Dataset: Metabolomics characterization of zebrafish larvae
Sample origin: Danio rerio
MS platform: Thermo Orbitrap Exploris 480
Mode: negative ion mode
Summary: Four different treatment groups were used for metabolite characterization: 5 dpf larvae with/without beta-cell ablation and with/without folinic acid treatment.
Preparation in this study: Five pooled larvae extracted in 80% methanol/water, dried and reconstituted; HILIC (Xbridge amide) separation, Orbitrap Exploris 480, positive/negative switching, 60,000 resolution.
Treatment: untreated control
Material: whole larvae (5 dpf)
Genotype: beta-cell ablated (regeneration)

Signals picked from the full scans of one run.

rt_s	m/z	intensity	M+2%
118	342.138	1.2e5	-
118	369.174	1.2e5	-
118	452.248	1.2e5	-
118	432.279	1.2e5	-
118	227.038	1.1e5	-
118	418.263	1.0e5	-
118	420.115	1.0e5	-
118	414.195	1.0e5	-
118	351.220	9.8e4	-
118	338.143	9.1e4	-
118	341.270	8.8e4	-
118	216.854	8.8e4	-
118	396.185	8.3e4	-
118	178.100	7.8e4	-
118	368.190	7.7e4	-
118	384.185	7.4e4	-
118	349.144	7.3e4	-
118	242.855	7.0e4	-
118	793.529	6.3e4	-
118	237.871	6.2e4	-
118	370.206	6.0e4	-
118	94.013	5.8e4	-
119	279.160	4.6e5	-
119	340.122	3.8e5	-
119	769.529	2.6e5	-
119	458.221	2.3e5	-
119	349.061	1.9e5	-
119	796.548	8.2e4	-
119	239.096	7.9e4	-
119	285.207	7.8e4	-
119	346.112	7.6e4	-
119	213.041	6.5e4	-
119	188.952	6.1e4	-
119	372.222	5.4e4	-
120	326.143	3.7e5	-
120	426.232	1.3e5	-
120	237.113	8.4e4	-
120	420.279	8.0e4	-
120	204.973	5.3e4	-
120	255.124	1.2e5	-
120	314.142	1.1e5	-
120	490.296	9.7e4	-
120	215.838	5.6e4	-
120	327.181	4.8e4	-
121	302.143	5.5e5	-
121	424.216	4.2e5	-
121	454.227	4.0e5	-
121	249.032	3.2e5	-
121	227.830	3.2e5	-
121	257.176	2.9e5	-
121	406.263	2.2e5	-
121	404.248	2.2e5	-
121	271.228	2.1e5	-
121	247.810	2.0e5	-
121	390.232	1.9e5	-
121	867.511	1.7e5	-
121	337.740	1.4e5	-
121	211.134	1.4e5	-
121	795.544	1.4e5	-
121	268.040	1.1e5	-
121	188.986	1.1e5	-
121	402.232	1.0e5	-
121	770.533	9.9e4	-
121	590.388	9.0e4	-
121	406.100	6.7e4	-
121	193.090	6.0e4	-
122	355.159	5.5e5	-
122	79.030	4.7e5	-
122	300.127	4.7e5	-
122	316.123	4.5e5	-
122	314.107	3.2e5	-
122	376.216	3.1e5	-
122	357.174	3.0e5	-
122	318.737	2.9e5	-
122	376.065	2.8e5	-
122	392.248	2.7e5	-
122	213.022	2.3e5	-
122	362.201	2.2e5	-
122	277.145	2.2e5	-
122	426.196	2.1e5	-
122	374.201	2.1e5	-
122	398.201	2.0e5	-
122	224.836	1.1e5	-
122	332.134	9.3e4	-
122	400.215	8.9e4	-
122	245.804	8.1e4	-
122	360.128	7.8e4	-
122	297.138	7.6e4	-
122	247.028	7.3e4	-
122	422.200	7.2e4	-
122	443.643	7.2e4	-
122	267.160	6.6e4	-
122	427.031	6.3e4	-
122	214.010	6.3e4	-
122	228.829	6.1e4	-
122	833.609	5.7e4	-
122	518.306	5.0e4	-
122	243.160	4.9e4	-
122	376.566	5.3e5	-
122	255.087	3.9e5	-
122	295.122	1.3e5	-
122	126.030	9.8e4	-
122	276.583	8.6e4	-
122	249.808	7.6e4	-
122	266.009	6.3e4	-
123	288.128	3.0e5	-
123	468.243	1.8e5	-
123	312.091	1.3e5	-
123	339.145	6.3e4	-
123	318.002	6.0e4	-
123	185.118	5.9e4	-
124	325.166	3.3e5	-
124	230.013	1.8e5	-
124	126.031	1.6e5	-
124	206.033	7.2e4	-
124	500.105	6.6e4	-
124	412.180	6.1e4	-
124	434.257	6.1e4	-
124	501.289	5.9e4	-
124	448.274	5.0e4	-
124	299.186	4.9e4	-
124	378.232	5.3e5	-
124	346.169	4.1e5	-
124	302.107	3.4e5	-
124	343.158	2.9e5	-
124	349.939	1.8e5	-
124	375.562	1.3e5	-
124	314.939	1.3e5	-
124	416.175	1.3e5	-
124	517.308	1.2e5	-
124	271.101	1.2e5	-
124	498.007	9.1e4	-
124	298.112	8.7e4	-
124	253.181	7.5e4	-
124	202.067	6.6e4	-
124	230.578	6.3e4	-
124	346.911	6.1e4	-
124	340.796	5.8e4	-
124	501.035	5.7e4	-
125	273.186	3.5e5	-
125	372.185	3.4e5	-
125	343.086	3.2e5	-
125	272.096	3.1e5	-
125	255.033	1.1e5	-
125	466.227	1.0e5	-
125	103.015	9.9e4	-
125	280.078	8.8e4	-
125	343.170	7.6e4	-
125	79.956	7.5e4	-
125	284.096	7.2e4	-
125	232.547	6.8e4	-
125	797.560	6.3e4	-
126	362.090	2.9e5	-
126	361.588	1.2e5	-
126	241.087	1.2e5	-
126	791.488	6.0e4	-
126	474.217	4.3e5	-
126	370.169	3.0e5	-
126	195.139	2.8e5	-
126	326.122	1.4e5	-
126	236.060	1.0e5	-
126	253.013	6.6e4	-
126	288.055	6.5e4	-
126	368.154	5.6e4	-
127	137.024	5.2e5	-
127	231.549	5.2e5	-
127	364.216	5.1e5	-
127	344.153	5.0e5	-
127	233.155	4.2e5	-
127	442.227	2.6e5	-
127	341.160	2.5e5	-
127	159.066	2.1e5	-
127	527.268	1.9e5	-
127	236.078	1.9e5	-
127	332.154	1.4e5	-
127	464.105	1.2e5	-
127	362.107	1.0e5	-
127	423.221	9.7e4	-
127	344.089	8.5e4	-
127	363.209	8.3e4	-
127	430.190	8.2e4	-
127	367.216	8.2e4	-
127	296.119	6.6e4	-
127	118.016	6.5e4	-
127	270.081	6.0e4	-
127	112.015	5.2e4	-
128	256.029	2.2e5	-
128	360.185	1.2e5	-
128	518.243	1.0e5	-
128	160.935	9.0e4	-
128	188.111	8.9e4	-
128	304.237	8.4e4	-
128	115.076	7.7e4	-
128	470.222	6.9e4	-
128	373.144	6.0e4	-
128	395.221	5.7e4	-
128	161.046	5.0e4	-
129	224.541	2.5e5	-
129	239.108	1.1e5	-
129	247.170	1.1e5	-
